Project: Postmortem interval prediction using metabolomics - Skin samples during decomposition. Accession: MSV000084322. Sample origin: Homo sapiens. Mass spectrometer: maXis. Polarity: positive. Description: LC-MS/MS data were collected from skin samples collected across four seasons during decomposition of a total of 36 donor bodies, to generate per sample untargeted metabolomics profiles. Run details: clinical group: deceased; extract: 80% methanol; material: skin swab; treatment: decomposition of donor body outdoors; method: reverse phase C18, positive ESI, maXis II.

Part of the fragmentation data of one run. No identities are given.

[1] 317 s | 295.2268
93.0678 | 147 / 109.0927 | 103 / 125.0941 | 91 / 127.1182 | 159 / 135.1116 | 97 / 165.1151 | 108
175.1498 | 156 / 177.1314 | 266 / 179.1466 | 163 / 181.1195 | 138 / 189.1157 | 173 / 209.1519 | 183
231.2057 | 132 / 249.1978 | 97 / 251.2075 | 111 / 259.1709 | 118 / 261.2229 | 172 / 277.2144 | 634
278.2174 | 190 / 279.2321 | 499 / 293.2174 | 116 / 295.2233 | 999

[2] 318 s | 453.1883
105.0210 | 61 / 133.0831 | 109 / 153.0990 | 62 / 163.0772 | 101 / 187.1563 | 70 / 189.1276 | 60
197.1915 | 78 / 222.0862 | 64 / 233.0712 | 91 / 233.9894 | 68 / 234.0627 | 88 / 255.0699 | 77
276.0886 | 70 / 293.1742 | 65 / 312.2288 | 130 / 321.0854 | 61 / 373.2636 | 71 / 393.1998 | 59
412.0161 | 65 / 451.2328 | 70 / 451.2747 | 182 / 453.1869 | 999

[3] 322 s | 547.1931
133.9725 | 38 / 233.0766 | 453 / 233.1195 | 62 / 234.0870 | 129 / 249.1501 | 52 / 261.0821 | 43
262.1145 | 37 / 289.1904 | 39 / 307.1943 | 55 / 335.2189 | 100 / 337.1037 | 999 / 337.2278 | 107
338.0764 | 76 / 338.1095 | 345 / 339.1793 | 48 / 340.2154 | 47 / 376.2331 | 45 / 386.2040 | 45
405.2478 | 45 / 503.2917 | 41 / 545.1641 | 50 / 545.3163 | 130

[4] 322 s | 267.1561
163.1130 | 49 / 164.1445 | 50 / 179.1449 | 27 / 221.1361 | 48 / 231.1433 | 50 / 237.2074 | 66
249.1472 | 81 / 249.1917 | 62 / 251.1846 | 73 / 251.2132 | 89 / 263.0597 | 77 / 265.1981 | 70
267.1532 | 999

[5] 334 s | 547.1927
233.0780 | 207 / 337.1045 | 999 / 338.0711 | 28 / 338.1101 | 187 / 339.1147 | 21 / 545.1778 | 29
545.3126 | 55

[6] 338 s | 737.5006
97.0570 | 22 / 175.0987 | 24 / 199.1025 | 23 / 223.0781 | 23 / 235.1613 | 22 / 253.0881 | 22
261.1869 | 29 / 337.2314 | 26 / 361.1600 | 22 / 381.1471 | 23 / 411.1570 | 24 / 423.2125 | 31
537.3525 | 22 / 538.4062 | 22 / 563.2625 | 22 / 615.2739 | 25 / 677.3757 | 23 / 734.3210 | 84
735.1901 | 41 / 735.2990 | 32 / 735.4042 | 44 / 737.5009 | 999

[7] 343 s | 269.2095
109.0971 | 100 / 110.1094 | 143 / 113.0966 | 127 / 126.1040 | 159 / 140.1159 | 164 / 141.1238 | 177
155.1069 | 571 / 161.0051 | 185 / 167.1306 | 130 / 210.1207 | 90 / 223.1251 | 153 / 223.1713 | 127
223.2080 | 116 / 229.0868 | 111 / 249.1852 | 100 / 251.1991 | 574 / 252.2131 | 167 / 253.0857 | 127
253.1613 | 182 / 254.0641 | 116 / 267.1561 | 180 / 269.2058 | 999

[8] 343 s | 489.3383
105.0354 | 26 / 147.1167 | 19 / 149.0572 | 41 / 161.0715 | 20 / 227.1269 | 27 / 235.1396 | 19
261.1101 | 282 / 262.0849 | 29 / 269.1171 | 21 / 299.1340 | 18 / 311.1833 | 19 / 334.0962 | 33
371.0856 | 34 / 374.1985 | 20 / 399.0959 | 17 / 422.1755 | 21 / 427.3464 | 19 / 469.3120 | 18
469.3439 | 18 / 487.2734 | 17 / 487.3091 | 25 / 489.3392 | 999

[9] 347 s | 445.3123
95.0754 | 573 / 125.1296 | 521 / 153.0920 | 625 / 193.1676 | 495 / 225.8373 | 617 / 233.0245 | 478
236.1734 | 478 / 243.1272 | 565 / 255.1673 | 469 / 255.2295 | 469 / 265.0742 | 469 / 266.1133 | 530
277.1219 | 434 / 279.2370 | 903 / 296.1955 | 434 / 311.1446 | 495 / 325.2125 | 617 / 419.1689 | 999
442.1985 | 825 / 443.2505 | 487 / 443.2816 | 434 / 443.3326 | 825

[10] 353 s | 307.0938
143.1003 | 92 / 151.0969 | 92 / 163.0490 | 110 / 163.0759 | 143 / 173.1158 | 74 / 179.1110 | 129
219.1774 | 98 / 239.1637 | 135 / 246.1514 | 125 / 260.1963 | 62 / 262.2594 | 51 / 273.0508 | 32
283.0306 | 59 / 285.0247 | 110 / 288.2046 | 80 / 289.1588 | 80 / 291.1753 | 93 / 291.1921 | 71
305.2046 | 57 / 307.0897 | 999

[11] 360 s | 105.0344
105.0362 | 999 / 105.0580 | 131 / 105.0756 | 169 / 105.1345 | 47

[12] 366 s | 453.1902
99.0786 | 23 / 107.0846 | 16 / 113.1128 | 16 / 122.0957 | 24 / 143.0668 | 20 / 149.1322 | 21
163.0829 | 57 / 177.0904 | 22 / 195.1118 | 19 / 223.1186 | 27 / 259.1710 | 19 / 267.0283 | 25
267.0568 | 17 / 315.9811 | 22 / 331.1543 | 163 / 332.1275 | 25 / 398.3307 | 17 / 434.3454 | 19
437.2687 | 27 / 437.3016 | 16 / 451.2674 | 19 / 453.1866 | 999

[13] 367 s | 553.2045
125.0899 | 28 / 133.0904 | 34 / 149.0622 | 127 / 158.0656 | 20 / 163.0641 | 20 / 177.1030 | 28
193.0587 | 41 / 193.0887 | 80 / 194.0755 | 25 / 199.1292 | 21 / 209.0987 | 25 / 221.1133 | 20
227.1275 | 31 / 333.0612 | 27 / 333.0951 | 80 / 372.7018 | 22 / 431.1670 | 73 / 486.8625 | 24
497.1683 | 21 / 537.3348 | 22 / 551.2599 | 32 / 553.2006 | 999

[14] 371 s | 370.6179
101.0752 | 63 / 105.0325 | 519 / 106.0408 | 120 / 149.0270 | 55 / 163.0416 | 85 / 163.0742 | 999
164.0819 | 101 / 165.0740 | 41 / 183.1359 | 42 / 209.0314 | 54 / 211.1596 | 60 / 225.1372 | 33
229.1501 | 36 / 239.0642 | 54 / 253.0092 | 105 / 268.9986 | 42 / 269.0216 | 42 / 296.2252 | 35
311.0534 | 77 / 327.1767 | 51 / 335.2913 | 63 / 368.1280 | 35

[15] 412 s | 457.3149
99.0807 | 552 / 109.1001 | 401 / 189.1281 | 401 / 190.1695 | 454 / 194.0601 | 409 / 207.0509 | 416
229.1657 | 999 / 231.0863 | 590 / 231.1716 | 454 / 238.1522 | 522 / 239.2097 | 424 / 247.1653 | 537
271.0768 | 469 / 283.1751 | 424 / 325.0545 | 484 / 397.3161 | 424 / 397.3440 | 409 / 399.3169 | 477
419.3827 | 598 / 438.3181 | 424 / 441.3692 | 461 / 455.3409 | 870

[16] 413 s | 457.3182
102.0516 | 87 / 189.1602 | 149 / 190.1538 | 83 / 203.1865 | 78 / 207.0654 | 200 / 207.1763 | 492
229.1605 | 174 / 230.1360 | 108 / 230.1629 | 187 / 247.1738 | 243 / 257.1475 | 79 / 271.0779 | 104
285.2073 | 88 / 321.2512 | 72 / 430.2848 | 79 / 437.3636 | 78 / 438.3402 | 205 / 439.3646 | 140
441.3159 | 116 / 455.2702 | 181 / 455.3052 | 194 / 455.3480 | 999

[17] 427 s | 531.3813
99.0201 | 44 / 99.0818 | 40 / 115.0749 | 52 / 117.0916 | 227 / 118.0916 | 49 / 175.1345 | 156
176.1346 | 62 / 195.0376 | 72 / 204.1413 | 55 / 231.1423 | 48 / 233.1748 | 153 / 234.1366 | 43
252.1940 | 41 / 291.2011 | 88 / 320.7388 | 37 / 325.1900 | 37 / 349.2672 | 68 / 367.2720 | 41
419.2065 | 37 / 529.3345 | 119 / 529.3752 | 167 / 531.3855 | 999

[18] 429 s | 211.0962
105.0325 | 600 / 113.1055 | 141 / 144.0927 | 55 / 149.0608 | 999 / 149.1436 | 35 / 150.0593 | 228
193.0877 | 118 / 195.1756 | 176

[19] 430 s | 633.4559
89.0615 | 27 / 156.1063 | 17 / 175.1394 | 20 / 205.1525 | 17 / 211.1267 | 17 / 289.2585 | 25
320.1921 | 17 / 321.2506 | 18 / 325.2122 | 17 / 326.1906 | 21 / 337.1053 | 53 / 338.1027 | 18
350.1397 | 18 / 373.2332 | 20 / 397.3075 | 21 / 407.1938 | 21 / 451.2347 | 17 / 615.4564 | 24
630.4519 | 23 / 631.3904 | 41 / 631.4498 | 32 / 633.4547 | 999

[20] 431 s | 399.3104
119.0858 | 37 / 133.1065 | 47 / 134.0624 | 36 / 139.1288 | 35 / 157.0968 | 52 / 163.0708 | 29
190.1136 | 35 / 227.1255 | 37 / 227.1834 | 29 / 228.1320 | 31 / 262.2254 | 42 / 263.2370 | 59
287.2952 | 32 / 323.2456 | 27 / 344.1665 | 29 / 381.3562 | 39 / 383.2645 | 38 / 383.3280 | 37
397.2988 | 87 / 397.3393 | 116 / 397.3861 | 27 / 399.3073 | 999

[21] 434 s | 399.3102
94.0773 | 64 / 98.0574 | 48 / 111.1198 | 41 / 125.0786 | 64 / 161.0907 | 44 / 167.1445 | 45
170.1028 | 42 / 189.1035 | 54 / 242.1604 | 42 / 253.1870 | 46 / 271.0763 | 65 / 271.1457 | 55
283.2472 | 56 / 341.2812 | 57 / 361.2497 | 65 / 379.3020 | 96 / 380.3170 | 54 / 382.3741 | 60
397.1982 | 44 / 397.2828 | 58 / 397.3073 | 131 / 399.3079 | 999

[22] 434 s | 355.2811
97.1048 | 81 / 99.0668 | 46 / 116.0458 | 60 / 119.0841 | 57 / 131.0849 | 40 / 141.0950 | 64
145.0974 | 59 / 149.1384 | 56 / 208.2146 | 49 / 222.0479 | 65 / 230.1268 | 47 / 265.1748 | 52
265.2239 | 56 / 265.2509 | 48 / 296.2586 | 50 / 331.3083 | 95 / 338.3111 | 41 / 339.2649 | 41
339.2939 | 81 / 353.2120 | 42 / 353.2712 | 93 / 355.2758 | 999

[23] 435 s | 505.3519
89.0597 | 53 / 91.0527 | 24 / 101.0608 | 67 / 157.0456 | 26 / 173.1298 | 32 / 183.1412 | 25
203.1648 | 24 / 217.1427 | 33 / 261.1250 | 53 / 263.1916 | 30 / 293.1708 | 29 / 296.1926 | 25
337.1507 | 42 / 377.1982 | 26 / 465.3378 | 31 / 502.2688 | 46 / 502.3764 | 127 / 502.4276 | 37
503.3463 | 62 / 503.3980 | 43 / 503.7636 | 28 / 505.3473 | 999

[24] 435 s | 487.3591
87.0227 | 40 / 109.1046 | 40 / 149.0694 | 37 / 178.1746 | 62 / 196.1460 | 37 / 207.1725 | 37
209.1181 | 46 / 277.1821 | 38 / 283.1004 | 67 / 298.1888 | 37 / 301.2555 | 50 / 313.1450 | 37
319.7234 | 37 / 325.2346 | 37 / 337.0928 | 44 / 380.2668 | 38 / 407.2461 | 53 / 426.0925 | 45
438.4450 | 39 / 485.3151 | 148 / 485.3543 | 138 / 487.3600 | 999

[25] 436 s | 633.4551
121.1049 | 37 / 135.1062 | 41 / 177.1144 | 62 / 189.0899 | 42 / 203.1294 | 39 / 261.1031 | 37
289.2497 | 52 / 305.0762 | 37 / 307.2550 | 42 / 337.0726 | 65 / 359.2565 | 59 / 481.2190 | 41
517.3031 | 44 / 518.3656 | 38 / 557.3654 | 51 / 612.3954 | 38 / 625.3977 | 43 / 630.4424 | 46
631.2109 | 37 / 631.3180 | 41 / 631.4091 | 145 / 633.4562 | 999

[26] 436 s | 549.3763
121.0674 | 27 / 149.1340 | 34 / 165.0542 | 28 / 191.1091 | 28 / 195.0837 | 29 / 213.0608 | 42
214.1208 | 33 / 233.0831 | 84 / 252.1751 | 35 / 261.1110 | 61 / 280.1941 | 28 / 337.0342 | 28
337.1045 | 369 / 338.1100 | 47 / 363.0643 | 28 / 381.2152 | 30 / 421.2351 | 36 / 530.3979 | 32
546.4023 | 156 / 547.3643 | 116 / 547.4241 | 70 / 549.3727 | 999

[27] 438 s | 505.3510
101.0476 | 25 / 101.0602 | 56 / 127.1455 | 23 / 133.0217 | 20 / 141.1273 | 31 / 185.0075 | 25
233.2277 | 22 / 262.2356 | 28 / 265.1666 | 43 / 267.1566 | 27 / 268.1581 | 23 / 327.2121 | 23
332.1754 | 24 / 334.2708 | 28 / 355.1711 | 21 / 366.2149 | 21 / 391.4138 | 22 / 502.3632 | 59
502.3916 | 85 / 503.2880 | 32 / 503.3820 | 86 / 505.3505 | 999

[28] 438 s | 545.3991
117.0879 | 32 / 133.0897 | 43 / 191.0688 | 24 / 221.0509 | 26 / 223.1278 | 30 / 233.0722 | 71
247.0754 | 27 / 263.0988 | 27 / 269.1335 | 32 / 288.1472 | 31 / 336.9579 | 28 / 337.1032 | 330
338.1223 | 34 / 369.2074 | 39 / 447.3002 | 33 / 465.3108 | 25 / 469.2673 | 29 / 542.3278 | 28
543.3071 | 57 / 543.3685 | 59 / 543.3900 | 60 / 545.4004 | 999

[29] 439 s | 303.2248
107.0722 | 437 / 129.0903 | 209 / 145.0668 | 646 / 145.0886 | 999 / 146.0670 | 288 / 163.0585 | 162
201.1204 | 157 / 201.1395 | 284 / 212.1684 | 183 / 257.0906 | 153 / 283.1897 | 122

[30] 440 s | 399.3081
98.0607 | 80 / 105.0708 | 89 / 109.1081 | 50 / 136.0915 | 93 / 159.0811 | 57 / 160.0736 | 55
163.0768 | 52 / 203.1811 | 67 / 221.1237 | 86 / 222.1179 | 59 / 231.0121 | 84 / 234.1400 | 48
243.1735 | 52 / 247.2552 | 48 / 269.0681 | 57 / 340.9602 | 59 / 365.3448 | 55 / 381.3078 | 93
383.2902 | 56 / 397.2662 | 93 / 397.3114 | 118 / 399.3099 | 999

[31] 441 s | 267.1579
113.0564 | 76 / 150.1850 | 55 / 207.1361 | 103 / 231.1887 | 77 / 238.2181 | 74 / 249.1508 | 106
267.1545 | 999

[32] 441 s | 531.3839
83.0843 | 134 / 131.0543 | 69 / 177.1001 | 76 / 227.1216 | 87 / 231.1587 | 102 / 261.0984 | 81
261.1631 | 74 / 261.2204 | 84 / 277.2225 | 75 / 325.1902 | 114 / 361.2086 | 72 / 386.2343 | 71
397.2538 | 163 / 411.2830 | 82 / 427.2362 | 87 / 457.3038 | 72 / 463.1646 | 72 / 499.3402 | 81
513.2975 | 75 / 529.3336 | 448 / 529.3720 | 666 / 531.3820 | 999

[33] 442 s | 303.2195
89.0227 | 253 / 101.0427 | 228 / 136.0316 | 64 / 145.0438 | 296 / 145.0871 | 999 / 163.1035 | 210
191.0934 | 107 / 201.0758 | 143 / 201.1096 | 153 / 201.1548 | 232 / 207.1364 | 78 / 215.0253 | 221
219.1501 | 214 / 230.1034 | 203 / 251.1927 | 96 / 255.2216 | 46 / 285.1495 | 136 / 303.2156 | 418

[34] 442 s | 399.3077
95.0790 | 39 / 97.0929 | 52 / 119.0876 | 40 / 141.1340 | 46 / 167.1075 | 39 / 173.1238 | 42
191.1641 | 37 / 209.0906 | 46 / 221.1182 | 30 / 239.1449 | 32 / 275.1311 | 32 / 275.2332 | 29
325.2195 | 65 / 339.3140 | 33 / 361.3079 | 38 / 379.3284 | 34 / 380.3317 | 62 / 397.1849 | 45
397.2323 | 39 / 397.2941 | 195 / 397.3883 | 52 / 399.3112 | 999

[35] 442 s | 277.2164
115.0460 | 478 / 158.9817 | 666 / 180.1486 | 738 / 191.1572 | 463 / 232.9990 | 651 / 241.1800 | 999
261.1781 | 724

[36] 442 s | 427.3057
121.0323 | 43 / 129.0575 | 41 / 135.1030 | 46 / 145.0713 | 50 / 159.0747 | 41 / 173.1100 | 55
175.1487 | 48 / 177.0889 | 74 / 177.1646 | 44 / 195.0839 | 43 / 201.1584 | 46 / 217.1134 | 43
221.2008 | 87 / 261.2306 | 51 / 281.2246 | 54 / 393.2953 | 39 / 393.3217 | 38 / 409.3619 | 38
425.1771 | 50 / 425.2856 | 999 / 425.3896 | 39 / 427.3014 | 360

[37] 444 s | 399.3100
81.0671 | 50 / 109.0971 | 54 / 129.9558 | 39 / 203.0760 | 31 / 229.1957 | 36 / 243.1729 | 46
243.7221 | 34 / 245.0661 | 41 / 257.2129 | 53 / 263.2487 | 38 / 313.2324 | 35 / 325.1667 | 35
341.2886 | 38 / 353.3537 | 35 / 363.3282 | 37 / 365.1706 | 32 / 379.2085 | 40 / 379.3343 | 46
380.3131 | 33 / 381.3298 | 62 / 397.2951 | 169 / 399.3086 | 999

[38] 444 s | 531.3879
135.0748 | 81 / 161.1311 | 96 / 165.0883 | 81 / 191.0750 | 68 / 195.0621 | 72 / 203.1269 | 82
233.0886 | 68 / 269.2366 | 84 / 277.2103 | 77 / 284.2546 | 74 / 307.1339 | 67 / 313.2017 | 67
323.2179 | 67 / 334.1893 | 69 / 392.2867 | 70 / 431.2979 | 69 / 438.2362 | 65 / 456.2589 | 65
529.2936 | 76 / 529.3466 | 197 / 529.3948 | 138 / 531.3834 | 999

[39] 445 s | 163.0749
105.0338 | 484 / 163.0763 | 999

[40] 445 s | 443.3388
107.0833 | 208 / 121.1096 | 222 / 129.0569 | 218 / 131.0894 | 288 / 146.0788 | 302 / 153.1266 | 229
155.1113 | 201 / 156.0994 | 288 / 179.0679 | 194 / 211.1142 | 281 / 229.1980 | 218 / 233.0731 | 524
234.0795 | 239 / 263.2381 | 215 / 266.2045 | 198 / 281.1822 | 208 / 301.2385 | 284 / 336.2962 | 201
389.1709 | 205 / 425.3606 | 406 / 441.2516 | 198 / 441.3308 | 999

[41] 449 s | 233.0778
191.0886 | 16 / 233.0778 | 999

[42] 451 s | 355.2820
187.1551 | 51 / 222.0553 | 67 / 233.0896 | 98 / 247.0761 | 91 / 263.2520 | 60 / 277.2109 | 68
286.2574 | 59 / 311.1946 | 80 / 311.2502 | 46 / 315.2708 | 58 / 331.2995 | 240 / 333.3235 | 101
336.2968 | 70 / 349.3120 | 55 / 352.6700 | 21 / 353.2694 | 93 / 353.3160 | 80 / 355.2776 | 999

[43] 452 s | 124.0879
123.0903 | 225 / 124.0491 | 276 / 124.0880 | 999 / 124.1369 | 43

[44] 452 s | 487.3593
98.9869 | 52 / 160.1304 | 52 / 165.1074 | 45 / 177.0975 | 47 / 211.0918 | 50 / 221.1127 | 44
228.1711 | 44 / 261.1021 | 37 / 269.1202 | 36 / 293.2051 | 39 / 345.2192 | 39 / 349.2715 | 41
357.2149 | 36 / 431.2495 | 39 / 441.3389 | 61 / 449.3156 | 51 / 469.3201 | 35 / 469.4017 | 39
471.3686 | 43 / 485.3504 | 266 / 485.3947 | 72 / 487.3544 | 999

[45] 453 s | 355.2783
79.0205 | 84 / 109.0985 | 47 / 147.0887 | 53 / 183.0201 | 74 / 218.1615 | 91 / 222.0380 | 61
223.2041 | 75 / 227.9939 | 47 / 239.1432 | 92 / 279.2343 | 47 / 281.2242 | 44 / 321.2461 | 53
321.3148 | 36 / 331.2846 | 225 / 332.3020 | 99 / 335.2108 | 62 / 335.2915 | 69 / 335.3172 | 66
353.1829 | 37 / 353.2403 | 195 / 353.2982 | 100 / 355.2818 | 999

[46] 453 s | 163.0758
104.9983 | 185 / 105.0218 | 327 / 105.0398 | 424 / 106.0425 | 234 / 163.0779 | 999

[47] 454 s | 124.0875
88.4814 | 162 / 124.0885 | 999

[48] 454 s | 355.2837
143.1064 | 500 / 163.1477 | 720 / 171.1078 | 743 / 185.1445 | 825 / 211.1175 | 627 / 227.0963 | 488
231.2039 | 523 / 235.1597 | 535 / 238.1399 | 593 / 281.8057 | 348 / 300.2677 | 569 / 313.2895 | 604
331.3224 | 848 / 332.3007 | 999 / 337.1965 | 674 / 337.2547 | 465 / 339.2200 | 500 / 349.3116 | 848
350.3210 | 395 / 353.0972 | 569 / 353.2310 | 557 / 353.2845 | 859

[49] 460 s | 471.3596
121.0866 | 71 / 163.1442 | 78 / 177.0637 | 66 / 189.1157 | 98 / 203.1777 | 69 / 207.0949 | 80
215.0979 | 81 / 233.0743 | 92 / 259.1599 | 70 / 261.1124 | 358 / 262.0805 | 76 / 271.1618 | 90
339.2505 | 80 / 404.3169 | 68 / 423.3327 | 84 / 425.3466 | 133 / 444.0317 | 70 / 451.3121 | 76
453.3431 | 127 / 454.3383 | 116 / 457.2847 | 78 / 471.3634 | 999

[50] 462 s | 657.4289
139.1064 | 298 / 185.1317 | 288 / 189.0961 | 282 / 213.0756 | 335 / 214.1493 | 340 / 227.0837 | 314
234.0629 | 335 / 261.1067 | 999 / 375.1909 | 345 / 389.2342 | 502 / 415.2404 | 350 / 420.2427 | 288
445.2317 | 288 / 453.9918 | 282 / 487.3658 | 277 / 503.2826 | 288 / 503.3275 | 382 / 617.7845 | 277
637.4318 | 309 / 654.4345 | 581 / 655.4236 | 403 / 655.5447 | 455

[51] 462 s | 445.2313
95.0519 | 129 / 98.1028 | 62 / 104.0564 | 62 / 133.1007 | 94 / 177.0280 | 102 / 180.1137 | 69
247.1709 | 61 / 287.1568 | 130 / 367.1990 | 78 / 389.1474 | 147 / 389.1841 | 96 / 393.1934 | 61
397.3337 | 79 / 400.3020 | 77 / 405.2519 | 78 / 427.3189 | 62 / 428.3721 | 77 / 429.3016 | 68
429.3676 | 72 / 443.3262 | 607 / 443.3918 | 68 / 445.2378 | 999

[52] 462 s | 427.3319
109.0645 | 548 / 121.1061 | 613 / 125.0796 | 580 / 149.1187 | 613 / 156.0385 | 655 / 161.1279 | 623
173.0772 | 548 / 180.9850 | 902 / 205.1955 | 580 / 213.1047 | 645 / 228.1851 | 988 / 239.0598 | 591
239.2478 | 688 / 255.2265 | 698 / 257.1893 | 591 / 259.1848 | 602 / 265.2382 | 602 / 347.3633 | 634
399.3126 | 655 / 400.1722 | 720 / 411.3186 | 548 / 425.3213 | 999

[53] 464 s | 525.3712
117.0854 | 15 / 163.1161 | 19 / 167.0170 | 15 / 195.1259 | 16 / 212.0842 | 14 / 271.1500 | 16
285.0621 | 15 / 308.1460 | 19 / 341.1383 | 19 / 359.1974 | 15 / 399.1567 | 18 / 451.1891 | 18
465.3717 | 13 / 482.3749 | 16 / 483.2833 | 21 / 487.3573 | 18 / 506.3079 | 17 / 507.3299 | 16
509.4034 | 14 / 523.2772 | 41 / 523.3602 | 181 / 525.3754 | 999

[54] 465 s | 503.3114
125.0956 | 123 / 186.9606 | 48 / 189.1143 | 48 / 227.1206 | 163 / 243.0226 | 57 / 245.1377 | 317
246.1454 | 55 / 271.1099 | 136 / 299.0956 | 55 / 309.2817 | 153 / 313.2757 | 256 / 314.2802 | 60
373.1795 | 206 / 429.2309 | 148 / 465.3472 | 54 / 483.3650 | 125 / 484.3619 | 62 / 485.3945 | 50
501.2534 | 90 / 501.3095 | 110 / 501.3663 | 68 / 503.3092 | 999

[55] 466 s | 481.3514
123.0823 | 36 / 125.0994 | 43 / 133.0959 | 38 / 135.1166 | 28 / 163.0683 | 30 / 169.1075 | 28
177.1134 | 64 / 189.1097 | 45 / 201.0715 | 31 / 227.1225 | 40 / 243.1605 | 36 / 251.2047 | 37
272.2086 | 29 / 283.1759 | 38 / 287.1908 | 46 / 294.1159 | 37 / 295.2112 | 31 / 461.3491 | 37
478.3272 | 36 / 479.2980 | 35 / 479.3785 | 49 / 481.3456 | 999

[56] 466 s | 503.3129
95.0644 | 82 / 109.0939 | 85 / 139.1080 | 68 / 227.0786 | 79 / 227.1281 | 782 / 229.1361 | 69
244.1247 | 81 / 245.1382 | 271 / 313.2722 | 651 / 314.2770 | 127 / 325.1693 | 72 / 373.0753 | 76
373.1676 | 71 / 429.2332 | 105 / 483.3543 | 291 / 484.3528 | 135 / 484.3867 | 73 / 485.3539 | 92
487.3877 | 76 / 501.3239 | 121 / 501.3593 | 171 / 503.3138 | 999

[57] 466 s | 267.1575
82.0357 | 44 / 177.1209 | 68 / 206.2004 | 59 / 248.2165 | 46 / 249.1452 | 68 / 251.1145 | 66
251.2021 | 63 / 265.2365 | 59 / 267.1554 | 999

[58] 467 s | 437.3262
107.0880 | 107 / 159.0847 | 78 / 181.0791 | 135 / 201.0260 | 91 / 240.1617 | 87 / 263.2399 | 85
275.2711 | 109 / 279.2385 | 96 / 282.1493 | 87 / 293.2914 | 80 / 305.1284 | 104 / 311.2730 | 198
387.2890 | 96 / 417.3421 | 115 / 419.3312 | 146 / 421.2944 | 111 / 421.3530 | 133 / 423.3327 | 122
435.1891 | 83 / 435.2459 | 82 / 435.3650 | 89 / 437.3295 | 999

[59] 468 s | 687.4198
167.0762 | 56 / 215.0963 | 64 / 233.2267 | 55 / 259.0363 | 68 / 259.0733 | 63 / 275.0468 | 104
277.0879 | 73 / 311.1264 | 62 / 333.0609 | 74 / 373.2721 | 56 / 374.2719 | 62 / 390.1826 | 66
460.3003 | 72 / 609.1958 | 59 / 638.4295 | 60 / 649.3066 | 54 / 669.4656 | 54 / 685.3926 | 64
685.4359 | 125 / 685.4708 | 108 / 685.5139 | 82 / 687.4205 | 999

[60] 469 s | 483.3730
97.1040 | 147 / 125.0649 | 179 / 125.1009 | 205 / 127.0736 | 136 / 156.0972 | 134 / 171.1102 | 252
173.0645 | 132 / 189.1143 | 411 / 211.0519 | 156 / 217.1650 | 161 / 233.0693 | 127 / 244.1597 | 125
251.1311 | 163 / 267.1680 | 134 / 279.1420 | 190 / 325.1836 | 145 / 395.3175 | 139 / 445.3723 | 257
463.3581 | 125 / 465.4026 | 212 / 481.3118 | 277 / 481.3518 | 999

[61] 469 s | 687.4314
95.0447 | 89 / 133.0843 | 100 / 149.0456 | 95 / 177.1159 | 92 / 203.0608 | 95 / 209.1486 | 102
229.0547 | 86 / 254.2163 | 102 / 259.0589 | 99 / 313.2241 | 118 / 339.2168 | 91 / 351.0602 | 94
371.2325 | 89 / 373.2848 | 138 / 407.1403 | 118 / 408.2551 | 102 / 411.2115 | 99 / 430.2192 | 137
447.2408 | 102 / 685.3941 | 157 / 685.4836 | 175 / 687.4262 | 999

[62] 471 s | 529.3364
178.1634 | 138 / 195.0732 | 168 / 223.0541 | 219 / 227.1339 | 178 / 245.1364 | 325 / 251.0145 | 172
251.0502 | 920 / 269.0677 | 921 / 270.0626 | 244 / 325.1246 | 999 / 339.2667 | 128 / 339.2901 | 172
354.2022 | 124 / 369.1693 | 140 / 381.1861 | 547 / 382.1938 | 220 / 427.2668 | 153 / 455.2382 | 170
456.2698 | 145 / 509.3929 | 210 / 527.3740 | 126 / 529.3355 | 165

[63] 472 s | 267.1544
142.0448 | 999 / 169.1000 | 841 / 249.1473 | 982 / 250.1532 | 841 / 251.1969 | 894 / 262.1582 | 999
265.1463 | 701
